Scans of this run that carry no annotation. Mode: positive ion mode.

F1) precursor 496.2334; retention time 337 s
#MZ;Height
129.1061;1.18
161.1300;1.45
182.0945;2.58
183.1013;38.38
184.0889;9.47
185.0883;1.39
196.1157;1.09
198.1075;1.23
210.1192;1.84
211.1390;2.15
224.1065;7.98
225.1127;100.00
226.1161;20.06
413.2316;3.00
431.2520;2.27
432.2518;1.72
449.2568;1.18
450.2676;1.30

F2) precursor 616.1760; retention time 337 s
#MZ;Height
121.0985;2.15
138.0632;2.17
197.1184;3.34
211.1300;2.77
225.1169;3.21
235.1311;2.57
376.8359;2.57
410.1628;2.19
433.1399;2.41
498.1565;2.15
523.2922;9.70
544.1458;2.62
555.1671;4.88
557.1656;40.09
558.1642;8.86
559.1722;3.37
614.1769;8.91
616.1760;100.00

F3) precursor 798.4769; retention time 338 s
#MZ;Height
182.0953;2.88
183.1026;7.14
184.1044;2.53
196.1124;12.82
197.1179;100.00
198.1208;14.72
409.1605;21.81
410.1629;7.04
413.1967;2.36
473.3238;5.00
484.2382;2.91
485.2401;6.01
486.2463;9.55
491.3363;6.33
492.3392;2.72
509.2294;2.50
762.4693;2.56
780.4316;2.60

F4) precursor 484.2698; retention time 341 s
#MZ;Height
179.0889;1.99
181.0856;1.55
182.0972;7.73
183.1021;42.07
184.0880;5.75
184.1057;6.38
196.1086;2.19
197.1190;6.29
209.1207;2.22
210.0915;12.21
210.1273;9.39
211.0972;100.00
211.1340;72.95
212.0995;8.73
212.1368;12.48
272.1272;1.58
482.2723;1.75
484.2747;7.65

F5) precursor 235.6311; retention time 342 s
#MZ;Height
146.0592;3.18
147.0442;2.22
155.0843;1.91
162.0551;2.21
163.0611;3.10
164.0657;1.81
165.0708;1.52
166.0771;3.40
167.0785;1.79
168.0803;1.81
169.0895;3.07
181.0866;6.16
182.0955;14.48
183.1024;100.00
184.1063;17.31
196.1098;4.49
197.1179;32.23
198.1218;8.42

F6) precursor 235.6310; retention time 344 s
#MZ;Height
146.0597;3.11
154.0776;2.01
155.0836;2.16
156.0880;1.89
162.0541;1.90
163.0621;4.49
166.0746;5.37
167.0782;2.44
168.0811;1.53
169.0883;3.11
180.0800;1.57
181.0864;4.61
182.0955;19.90
183.1024;100.00
184.1057;15.69
196.1108;5.92
197.1176;35.40
198.1233;6.12

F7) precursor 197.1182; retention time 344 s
#MZ;Height
108.0539;2.84
142.0746;2.66
153.0693;9.72
154.0780;18.38
155.0840;75.49
156.0897;8.44
157.0925;2.16
165.0686;4.59
166.0762;14.87
167.0823;5.10
168.0961;5.08
169.1050;2.56
180.0795;8.80
181.0869;27.17
182.0941;71.14
183.0973;8.50
195.1039;15.95
197.1181;100.00

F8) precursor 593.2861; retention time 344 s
#MZ;Height
159.0683;1.61
183.1030;2.04
211.0974;2.46
301.1314;3.23
302.1380;57.91
303.1441;20.94
304.1552;100.00
305.1608;19.06
306.1642;3.57
319.1239;1.55
320.1408;1.69
447.1936;2.78
449.2030;1.89
450.2310;1.39
540.1901;2.08
559.1971;1.89
591.2724;8.51
593.2814;19.71

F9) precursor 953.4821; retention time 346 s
#MZ;Height
129.1001;8.16
167.1184;8.56
174.1274;6.96
184.1053;8.78
187.1085;6.96
196.1128;7.18
197.1172;100.00
198.1201;21.13
211.0956;60.89
437.1975;24.43
438.1989;12.89
470.2641;11.68
484.2313;9.63
506.2161;22.34
507.2219;9.81
522.1838;7.45
540.1922;8.29
896.3703;8.38

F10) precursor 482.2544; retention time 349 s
#MZ;Height
109.0640;2.41
183.1015;1.67
195.1014;1.87
196.1113;13.20
197.1179;76.22
198.1218;13.62
210.0910;1.36
210.1274;10.33
211.0980;5.12
211.1337;100.00
212.1369;16.97
276.1735;3.18
277.1807;4.61
278.1869;1.78
358.1635;1.53
464.2444;1.73
467.2298;5.13
482.2538;58.94

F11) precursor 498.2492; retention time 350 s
#MZ;Height
182.0960;4.88
183.1024;37.94
184.0866;9.64
185.0903;1.00
224.1066;9.48
225.1131;100.00
226.1161;14.25

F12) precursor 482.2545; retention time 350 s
#MZ;Height
109.0651;2.47
182.0945;1.42
183.1037;3.28
195.1029;1.84
196.1108;13.73
197.1185;100.00
198.1206;15.83
199.1258;1.39
210.1289;11.65
211.0955;7.73
211.1333;93.51
212.1377;16.76
213.1422;2.00
278.1812;1.55
465.2578;1.42
466.2259;1.46
467.2300;6.09
482.2542;51.42

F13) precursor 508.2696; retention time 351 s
#MZ;Height
168.0893;5.09
194.1054;1.47
211.1330;1.22
219.1070;1.29
220.1115;5.80
221.1157;2.07
234.1270;10.06
235.1337;97.17
236.1045;1.99
236.1402;51.17
237.1127;18.15
237.1433;6.83
238.1183;2.21
238.1501;1.55
252.1046;1.05
268.1328;4.74
269.1333;1.53
508.2699;100.00

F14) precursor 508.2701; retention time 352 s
#MZ;Height
140.0692;1.56
168.0903;6.12
220.1093;5.87
221.1153;3.13
225.1209;2.01
233.1178;1.42
234.1296;12.68
235.1344;100.00
236.1067;1.98
236.1416;53.86
237.1132;17.13
237.1410;7.39
238.1164;1.83
243.1103;1.66
268.1313;4.23
490.2581;1.57
492.2268;2.28
508.2693;88.67

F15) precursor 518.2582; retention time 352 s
#MZ;Height
183.0993;2.58
196.1137;13.66
197.1187;100.00
198.1210;11.05
211.1331;2.93
225.1133;1.36
241.1057;1.43
280.1477;1.07
426.2620;2.08

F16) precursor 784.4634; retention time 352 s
#MZ;Height
115.9680;1.83
182.0963;12.81
183.1028;100.00
184.1048;11.13
189.1118;3.45
279.2357;2.32
292.1586;1.85
335.2181;3.85
367.2065;1.96
377.2367;3.71
459.3170;2.28
467.2234;1.92
491.1998;1.90
495.3303;5.23
496.3390;3.21
508.2201;2.74
578.2990;1.96
782.4734;2.85

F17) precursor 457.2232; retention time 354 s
#MZ;Height
138.0011;1.47
140.0682;2.75
154.0784;1.49
157.1031;1.52
166.0871;2.06
175.1495;1.39
182.0697;1.86
182.0952;1.99
183.0817;10.34
183.1014;25.85
184.0867;100.00
185.0889;14.77
197.1175;1.45
243.0710;2.28
335.2192;1.37
425.1971;2.68
455.3171;1.96
457.2220;4.66

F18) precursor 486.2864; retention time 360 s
#MZ;Height
196.1117;10.35
197.1183;100.00
198.1221;17.10
210.1276;5.98
211.1340;81.88
212.1377;17.55
213.1427;2.39
469.2482;3.25
471.2600;1.19
483.2689;1.24
484.2693;30.96
486.2837;19.27

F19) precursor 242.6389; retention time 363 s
#MZ;Height
118.0648;1.47
146.0591;1.80
147.0431;1.42
155.0833;1.87
162.0553;2.01
163.0619;4.51
166.0744;1.43
181.0884;1.58
182.0936;5.25
183.1029;2.45
195.1037;1.98
196.1116;14.75
197.1179;100.00
198.1217;15.64
199.1245;1.73
210.1258;2.29
211.1338;6.77
212.1406;3.57

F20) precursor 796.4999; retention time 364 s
#MZ;Height
197.1182;6.18
198.1214;1.73
211.1341;11.30
212.1402;2.21
359.2133;1.89
405.2667;2.00
483.2610;13.99
484.2701;100.00
485.2747;25.63
486.2726;4.37
487.3413;2.83
505.3523;5.55
506.2439;1.98
678.4061;1.81
760.4760;6.33
761.4785;1.80
778.4917;5.32
796.5039;8.15

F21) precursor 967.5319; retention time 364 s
#MZ;Height
210.1277;8.56
211.1338;60.60
212.1372;7.66
483.2631;11.38
484.2696;100.00
485.2736;34.89
486.2771;6.06

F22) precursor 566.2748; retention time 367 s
#MZ;Height
292.1327;13.39
293.1389;100.00
294.1427;23.22
295.1428;2.22

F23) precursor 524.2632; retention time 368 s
#MZ;Height
211.0997;3.41
220.1096;3.27
221.1155;4.18
234.1284;9.04
235.1334;100.00
236.1404;56.64
237.1449;6.37
249.1518;7.31
251.1321;4.59
268.1331;8.56
397.1899;4.97
398.1972;38.92
399.2001;12.85
400.2184;3.19
426.1899;5.94
508.2664;3.81
522.2842;9.48
524.2640;47.78

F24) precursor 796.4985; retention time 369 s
#MZ;Height
183.1070;16.67
197.1185;23.68
225.1115;13.56
405.2617;17.79
487.3382;18.99
488.3439;17.64
504.3513;9.57
505.3524;57.81
506.2545;11.04
506.3561;13.62
678.4031;17.18
760.4717;46.12
761.4803;16.41
777.4847;13.94
778.4868;70.02
779.4952;41.99
780.4764;8.89
796.4977;100.00

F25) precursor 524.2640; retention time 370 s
#MZ;Height
159.0655;4.80
211.0964;4.90
220.1145;4.21
234.1275;3.59
235.1359;46.73
236.1079;4.63
236.1409;24.27
237.1454;3.77
249.1466;13.57
250.1545;11.21
251.1278;100.00
252.1297;15.19
268.1323;3.81
398.2015;21.90
400.2144;4.06
426.1875;7.98
522.2874;21.44
524.2655;21.90

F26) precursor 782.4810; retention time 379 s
#MZ;Height
183.1036;3.31
189.1084;3.09
196.1140;13.10
197.1183;100.00
198.1227;11.21
199.1183;2.50
391.2487;2.32
468.2437;2.74
469.2453;5.80
470.2546;19.37
471.2511;7.60
473.3223;5.68
492.3472;1.79
493.3251;2.87
746.4609;2.72
762.4146;1.78
764.4661;2.14
779.4935;2.80

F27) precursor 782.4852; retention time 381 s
#MZ;Height
171.1019;5.10
183.1056;5.55
195.1026;8.44
196.1108;19.19
197.1183;100.00
198.1253;14.83
336.1958;5.13
337.1984;4.78
411.2164;4.78
469.2465;13.46
470.2520;28.88
471.2531;6.12
491.3364;6.57
493.3156;6.43
509.3082;6.96
509.3497;6.05
607.0475;5.55
664.3818;5.73

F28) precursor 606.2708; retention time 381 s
#MZ;Height
131.9728;7.86
133.0310;8.06
175.1111;8.06
182.0944;16.13
183.1015;18.13
296.9971;8.00
303.1223;7.72
315.1271;12.34
315.1883;9.17
321.1244;8.89
331.1178;39.09
332.1240;17.03
333.1308;26.39
441.7239;7.79
456.0616;8.54
511.1846;9.78
578.2753;7.72
606.2696;100.00

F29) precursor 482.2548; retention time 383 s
#MZ;Height
125.0000;5.36
143.0819;1.71
168.0931;2.17
182.0942;4.14
183.1021;5.41
184.0700;3.86
184.1063;2.80
189.0012;1.66
194.0950;1.65
196.1110;17.26
197.1176;100.00
198.1225;7.93
199.1296;2.22
211.1371;12.16
244.1397;2.06
465.3719;2.17
469.2403;3.02
482.2581;2.58

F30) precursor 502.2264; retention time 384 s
#MZ;Height
182.0943;5.61
183.1026;35.47
184.1056;5.45
196.1090;3.30
197.1194;3.99
198.1152;1.45
211.1323;3.22
212.1388;1.49
213.0584;1.30
214.0680;6.24
215.0700;1.80
228.0851;9.74
229.0907;100.00
230.0934;12.45
231.0942;2.88
232.0921;1.13
455.2322;2.29
499.2822;1.06

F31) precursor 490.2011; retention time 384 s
#MZ;Height
159.0668;1.22
181.0873;1.40
182.0922;1.22
183.1042;1.84
184.1134;1.05
197.1159;1.13
216.0558;8.18
217.0641;100.00
218.0658;18.16
219.0611;19.49
220.0639;4.82
431.2480;1.54

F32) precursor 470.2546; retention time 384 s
#MZ;Height
85.0293;7.68
104.1091;27.03
125.0020;18.29
125.0865;5.81
182.0947;5.66
183.1029;51.32
184.0724;33.50
185.0774;6.19
195.1008;21.12
196.1138;8.35
197.1185;100.00
198.1204;6.91
211.1348;5.76
293.2068;5.62
299.2534;11.04
367.1626;6.57
468.2677;5.47
468.3464;15.64

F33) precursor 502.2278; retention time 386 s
#MZ;Height
140.0748;8.07
183.1023;31.79
184.1065;18.90
185.0791;10.26
195.1100;9.34
196.1102;25.76
197.1185;70.56
198.1166;26.83
203.0182;8.35
211.1326;27.66
212.1372;22.86
228.0835;12.67
229.0894;100.00
230.0941;13.31
314.2842;11.32
332.1533;8.14
499.2904;54.98
500.2979;9.63

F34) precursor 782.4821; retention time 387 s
#MZ;Height
183.1028;13.23
196.1123;15.93
197.1181;100.00
198.1209;11.82
209.1188;14.49
211.1332;4.28
307.1866;3.49
321.2066;4.07
379.2075;12.65
380.2125;3.55
469.2478;5.04
470.2547;15.45
471.2584;8.94
493.3181;9.83
580.3264;3.01
596.3222;4.58
650.3356;3.15
668.3423;3.73

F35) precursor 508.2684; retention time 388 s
#MZ;Height
109.1026;2.83
119.0525;3.00
133.0244;2.81
150.1110;3.56
184.0699;9.53
196.1142;5.33
197.0796;3.92
208.1071;4.48
222.1225;3.46
223.1268;3.05
234.1255;9.88
235.1338;100.00
236.1421;67.29
237.1432;14.58
253.9569;2.81
268.1269;2.90
337.2737;2.88
508.2683;81.01

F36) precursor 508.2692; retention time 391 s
#MZ;Height
184.0738;0.94
219.1038;0.97
220.1104;5.00
221.1172;1.89
233.1177;1.00
234.1275;10.02
235.1337;93.99
236.1400;46.48
237.1431;6.50
268.1314;5.06
508.2696;100.00

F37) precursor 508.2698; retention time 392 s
#MZ;Height
219.1019;1.16
220.1105;5.44
221.1172;2.59
233.1167;1.21
234.1269;10.02
235.1339;100.00
236.1402;54.83
237.1438;8.02
268.1317;5.73
269.1343;1.21
508.2697;93.99

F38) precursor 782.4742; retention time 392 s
#MZ;Height
183.1018;7.49
196.1108;12.01
197.1179;100.00
198.1210;13.06
209.1177;12.65
379.2105;8.50
391.2469;4.23
469.2464;10.54
470.2542;20.56
471.2516;6.29
473.3245;9.47
491.3366;7.20
492.3318;3.44
493.3136;11.59
494.3229;5.78
746.4640;5.42
747.4611;3.14
764.4391;5.84

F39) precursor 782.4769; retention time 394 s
#MZ;Height
183.1020;4.33
196.1126;17.92
197.1180;100.00
198.1223;19.09
209.1169;6.15
307.1932;3.30
379.2126;11.02
380.2175;3.14
393.2278;2.94
469.2473;9.28
470.2546;22.17
471.2570;4.95
473.3309;4.50
491.3401;4.21
493.3170;12.14
494.3185;5.02
746.4597;3.22
764.4406;3.38

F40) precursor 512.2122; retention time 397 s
#MZ;Height
98.9859;2.21
184.0723;6.34
197.1172;3.74
211.0978;3.31
211.1317;3.70
212.1080;3.55
223.0903;2.28
227.1287;6.85
238.0704;5.83
239.0736;51.56
240.0797;27.20
241.0917;6.85
242.0886;2.06
272.0685;4.73
273.0790;3.49
313.3004;2.45
451.2134;2.03
512.2098;100.00

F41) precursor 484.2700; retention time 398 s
#MZ;Height
182.0950;1.82
183.1021;4.95
196.1117;13.76
197.1185;100.00
198.1214;23.05
199.1246;1.34
211.1338;2.11

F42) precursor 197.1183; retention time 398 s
#MZ;Height
115.0534;1.89
116.0594;1.54
152.0585;2.43
153.0680;7.65
154.0761;12.04
155.0833;61.47
156.0860;8.23
164.0564;1.97
165.0709;3.73
166.0741;9.36
167.0815;5.57
168.0896;5.45
180.0816;5.80
181.0870;30.49
182.0946;65.48
183.0994;9.63
195.1008;10.36
197.1183;100.00

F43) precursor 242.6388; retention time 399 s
#MZ;Height
118.0645;2.25
131.0491;3.47
131.0735;2.25
146.0601;7.26
155.0831;3.15
156.0417;1.99
166.0744;4.65
169.0883;4.43
177.0780;2.70
180.0823;2.09
181.0884;5.43
182.0959;19.75
183.1025;100.00
184.1053;13.18
188.0706;3.06
196.1108;10.02
197.1180;70.46
198.1228;9.69

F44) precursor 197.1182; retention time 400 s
#MZ;Height
129.0662;1.93
146.9943;1.57
152.0610;2.61
153.0675;4.97
154.0771;15.19
155.0834;59.28
156.0866;9.03
166.0758;13.34
167.0808;4.28
168.0899;5.61
169.0907;1.20
180.0805;4.02
181.0869;30.47
182.0935;49.32
183.0960;6.82
194.0974;2.13
195.1024;12.03
197.1178;100.00

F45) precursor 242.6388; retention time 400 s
#MZ;Height
131.0498;5.79
146.0596;6.15
155.0836;4.07
159.0645;2.24
166.0747;3.35
167.0841;2.28
169.0874;3.55
177.0791;3.25
181.0870;8.95
182.0951;23.69
183.1026;100.00
184.1062;15.80
188.0707;5.22
195.1022;3.74
196.1104;11.78
197.1177;59.77
198.1233;12.35
199.1273;2.13

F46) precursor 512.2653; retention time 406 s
#MZ;Height
104.1066;2.20
125.0000;1.86
183.0820;2.78
184.0854;30.59
185.0883;3.47
197.1189;8.98
211.0982;5.10
211.1349;3.24
224.1075;11.19
225.1129;100.00
226.1156;14.54
509.2726;1.04

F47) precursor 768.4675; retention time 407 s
#MZ;Height
182.0957;9.38
183.1026;100.00
184.1045;13.95
277.2162;1.61
349.2348;13.38
350.2343;1.52
377.2304;3.39
378.2411;1.74
441.2239;27.08
442.2267;7.09
443.2286;1.12
456.2398;2.20
459.3124;2.33
477.3196;2.95
478.3262;1.23
495.3292;1.87
579.3563;1.05
732.4459;1.99

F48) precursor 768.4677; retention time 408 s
#MZ;Height
125.0967;1.33
159.0668;1.27
182.0962;12.56
183.1024;100.00
184.1058;9.88
189.1163;1.47
305.2116;1.75
349.2335;13.90
350.2388;3.80
377.2344;3.17
441.2239;28.91
442.2288;8.21
443.2292;1.87
456.2396;1.33
459.3106;2.30
477.3225;2.79
578.3474;1.22
732.4428;1.44

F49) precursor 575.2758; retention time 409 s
#MZ;Height
180.0897;1.37
184.0719;6.81
185.0738;1.68
211.1329;3.66
287.1232;1.39
288.1244;1.28
301.1346;14.48
302.1394;100.00
303.1434;25.81
304.1528;17.48
305.1588;8.81
335.1421;2.04
446.1798;1.84
447.1922;8.96
448.2043;4.22
560.2478;1.29
573.3687;2.37
575.2750;29.76

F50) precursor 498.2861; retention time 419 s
#MZ;Height
182.0929;1.50
183.1036;1.42
196.1114;11.35
197.1183;100.00
198.1228;15.26
210.1266;1.46
211.1347;3.96
212.1390;1.50
225.1484;5.97
226.1511;1.03

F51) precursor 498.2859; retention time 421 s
#MZ;Height
159.0640;1.02
183.1021;2.23
196.1112;12.13
197.1182;100.00
198.1213;12.26
199.1246;1.85
210.1264;3.58
211.1345;55.66
212.1370;10.84
225.1493;5.23
226.1541;1.53
483.2590;1.22
498.2852;13.55

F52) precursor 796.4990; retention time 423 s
#MZ;Height
182.0927;1.73
183.1005;3.75
196.1114;11.15
197.1183;100.00
198.1210;14.53
209.1183;2.61
393.2328;1.29
469.2467;2.21
470.2531;18.03
471.2567;6.59
487.3434;2.12
498.2805;1.82
505.3506;1.06
507.3318;1.13
778.4644;2.01
779.4770;1.01

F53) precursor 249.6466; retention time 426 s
#MZ;Height
118.0642;1.16
146.0609;3.75
155.0845;1.82
166.0923;1.18
177.0779;2.77
181.0868;1.09
182.0957;3.51
183.1032;3.83
195.1035;1.53
196.1118;16.33
197.1182;100.00
198.1212;14.34
210.1281;1.67
211.1336;10.90
212.1414;3.17

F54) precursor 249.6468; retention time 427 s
#MZ;Height
118.0660;1.06
131.0491;1.02
146.0600;5.50
155.0819;1.06
166.0734;1.09
177.0783;3.32
181.0883;1.42
182.0943;6.04
183.1031;2.49
185.1186;1.32
195.1018;1.16
196.1117;15.34
197.1183;100.00
198.1214;15.60
210.1276;1.03
211.1329;11.43
212.1413;3.70

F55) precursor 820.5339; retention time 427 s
#MZ;Height
210.1274;1.82
211.1336;9.33
212.1360;1.72
323.2556;2.76
498.2867;6.53
499.2897;1.61
519.2621;12.70
520.2682;100.00
521.2723;31.45
522.2717;4.97
538.2761;1.00

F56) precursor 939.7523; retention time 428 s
#MZ;Height
171.1426;1.47
211.1339;3.31
339.2207;11.63
340.2253;1.55
341.3072;1.56
357.2316;42.36
357.2961;1.56
357.3721;1.74
358.2394;2.34
375.2421;40.09
376.2475;10.17
443.2691;1.98
498.2852;2.34
520.2673;2.45
639.4871;100.00
640.4902;36.52
641.4906;8.43
642.4938;2.15

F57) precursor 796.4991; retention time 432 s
#MZ;Height
159.0668;1.55
183.1007;2.86
196.1119;10.50
197.1181;100.00
198.1206;15.10
203.1309;1.60
405.2701;2.46
469.2451;8.30
470.2551;18.54
471.2627;8.29
487.3399;7.82
488.3494;2.22
505.3503;3.28
506.3465;1.59
760.4762;6.63
761.4789;3.56
778.4915;2.30
779.4998;1.73

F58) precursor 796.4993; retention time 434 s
#MZ;Height
183.1002;1.81
195.1020;1.35
196.1124;15.55
197.1184;100.00
198.1216;15.30
199.1239;1.44
211.1359;1.37
468.2397;1.84
469.2465;5.43
470.2546;13.12
471.2566;6.84
484.2686;1.40
487.3435;5.17
488.3455;3.14
505.3583;1.77
760.4775;3.92
761.4805;1.58
778.4818;1.80

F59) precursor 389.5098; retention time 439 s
#MZ;Height
92.0523;5.24
151.1127;4.01
156.8915;4.45
161.0710;4.01
173.0103;3.89
181.1174;4.25
182.0930;10.48
183.1027;100.00
187.0609;3.73
197.1167;4.76
221.1245;3.89
255.0810;5.36
266.1841;5.60
280.2025;4.37
289.9481;4.13
303.1138;5.20
339.2040;3.89
372.1949;4.68

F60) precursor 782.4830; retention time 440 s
#MZ;Height
125.0923;1.44
182.0954;11.93
183.1030;100.00
184.1062;15.73
197.1175;8.20
203.1278;1.78
277.2145;1.51
305.2078;1.45
391.2526;1.48
456.2365;2.13
470.2561;2.14
473.3249;1.78
491.3392;2.08
509.3449;1.71
551.3209;1.25
552.3311;7.76
553.3436;3.85
782.4845;2.20

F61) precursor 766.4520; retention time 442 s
#MZ;Height
183.1038;14.20
207.1043;18.47
208.1125;9.66
209.1185;100.00
210.1215;19.70
211.1303;11.49
307.1905;16.28
362.2094;10.47
378.2112;8.98
379.2120;76.76
380.2157;20.19
482.2552;10.96
493.3169;50.68
494.3154;16.55
562.3184;16.58
580.3281;17.55
634.3372;9.70
652.3459;17.13

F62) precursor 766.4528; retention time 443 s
#MZ;Height
183.1017;21.64
207.1014;12.26
209.1163;70.21
210.1219;16.61
211.1368;9.13
307.1898;11.27
361.2008;14.22
377.2288;8.36
378.2068;14.44
379.2132;100.00
380.2153;16.59
482.2556;11.31
493.3187;46.24
494.3220;12.26
562.3098;11.62
580.3297;18.03
652.3499;17.37
653.3539;9.77

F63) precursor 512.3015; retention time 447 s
#MZ;Height
104.1073;2.05
184.0735;3.42
196.1107;5.39
197.1188;36.43
198.1229;5.26
210.1273;9.99
211.1339;100.00
212.1378;14.94
213.1405;1.68
225.1489;1.40
239.1643;5.02
483.2635;1.05
484.2708;1.58
497.2747;1.64
512.3029;23.73

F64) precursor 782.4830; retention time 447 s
#MZ;Height
97.1052;5.81
157.1248;5.58
182.0933;21.06
183.1031;100.00
184.1064;15.34
197.1162;15.39
211.1323;6.13
223.1296;8.89
290.1855;6.22
376.2219;9.31
488.3125;6.45
491.3272;7.14
507.3309;22.63
562.3062;15.76
747.4588;6.50
761.4531;15.39
780.4639;6.77
782.4894;8.29

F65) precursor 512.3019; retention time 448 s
#MZ;Height
104.1083;3.49
184.0722;5.23
196.1113;4.59
197.1187;41.06
198.1213;4.88
210.1275;10.41
211.1339;100.00
212.1374;14.89
213.1402;1.76
239.1663;3.64
240.1717;1.03
483.2639;1.31
484.2755;1.32
510.3897;1.32
512.3011;19.63

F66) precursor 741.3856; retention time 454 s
#MZ;Height
181.0990;3.67
182.1063;15.11
183.1126;19.24
184.1164;3.01
198.1029;4.40
199.1083;18.29
212.1181;6.42
213.1239;40.48
214.1293;5.91
326.1507;4.90
453.2301;16.13
454.2341;100.00
455.2381;30.59
456.2398;4.57
467.2445;10.86
468.2499;65.67
469.2525;27.10
470.2548;3.32

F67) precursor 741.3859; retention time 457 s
#MZ;Height
181.1037;9.41
182.1026;12.04
183.1111;10.57
199.1104;21.02
212.1235;10.93
213.1250;52.69
326.1462;9.04
348.2883;8.25
413.3073;7.88
453.2296;41.09
454.2354;100.00
455.2357;35.42
457.2460;7.31
467.2429;14.45
468.2467;67.19
469.2596;12.14
470.2625;6.93
548.9334;7.04

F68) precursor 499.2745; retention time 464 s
#MZ;Height
184.0768;1.63
195.1011;2.14
196.1122;5.78
197.1182;31.62
198.1238;5.36
210.1262;18.20
211.1341;100.00
212.1367;12.66
282.1465;1.11
283.1572;1.22
481.2516;1.33
482.2531;19.20
483.2552;5.26

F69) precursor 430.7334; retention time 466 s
#MZ;Height
83.0881;1.14
195.1048;1.51
196.1106;1.51
197.1159;3.49
207.1068;1.71
210.1279;9.26
211.1339;100.00
212.1358;15.30
213.1418;1.79
234.0891;5.87
235.0975;46.63
236.1005;10.64
237.1115;2.49
263.0922;1.54
345.1704;2.53
380.1489;3.09
381.1550;1.90

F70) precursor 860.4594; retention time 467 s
#MZ;Height
195.1020;1.45
210.1277;10.49
211.1338;100.00
212.1372;15.88
587.3232;4.54
588.3281;1.23
860.4575;2.38

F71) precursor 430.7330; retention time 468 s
#MZ;Height
151.0722;3.93
191.1047;4.86
196.1135;2.54
197.1172;10.94
209.1210;3.08
210.1293;9.75
211.1335;100.00
212.1370;14.62
223.1190;2.64
234.0908;8.12
235.0979;68.41
236.1011;17.66
237.1113;4.90
256.1406;2.41
294.1692;2.69
317.1784;4.90
345.1679;15.59
346.1727;7.54

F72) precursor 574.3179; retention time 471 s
#MZ;Height
158.9543;1.15
163.0066;1.19
163.1550;1.16
170.0635;1.01
196.1105;3.04
197.1170;11.48
198.1234;4.88
210.1277;12.83
211.1334;100.00
211.1766;2.33
212.1378;12.36
275.1243;1.01
299.1243;1.19
457.3002;1.06
572.3928;1.33

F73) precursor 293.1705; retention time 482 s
#MZ;Height
83.0863;5.14
115.9643;5.00
160.9862;5.42
181.0892;6.86
192.0661;5.98
195.1053;8.07
196.1114;74.56
196.1373;7.65
197.1176;100.00
198.1235;15.12
199.1309;6.21
209.1137;5.32
210.1288;12.70
211.1358;14.33
221.1012;5.93
263.1188;8.78
264.1271;15.64
265.1264;7.19

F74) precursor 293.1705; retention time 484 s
#MZ;Height
117.9602;5.82
118.9659;8.15
158.0692;6.43
165.0569;5.06
177.1666;6.58
181.0897;8.10
196.1121;51.37
197.1173;100.00
197.1460;5.62
209.8776;5.67
210.1295;8.81
211.1321;13.92
222.1176;5.57
229.8802;5.77
230.8584;5.11
250.1127;6.58
260.1224;6.58
264.1209;10.22

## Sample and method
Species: Mus musculus
Instrument: impact
This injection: extract: methanol-water (1:1); material: caecum tissue; method: C18 RP-UHPLC, Bruker Maxis Impact, positive ESI; health: healthy
Study: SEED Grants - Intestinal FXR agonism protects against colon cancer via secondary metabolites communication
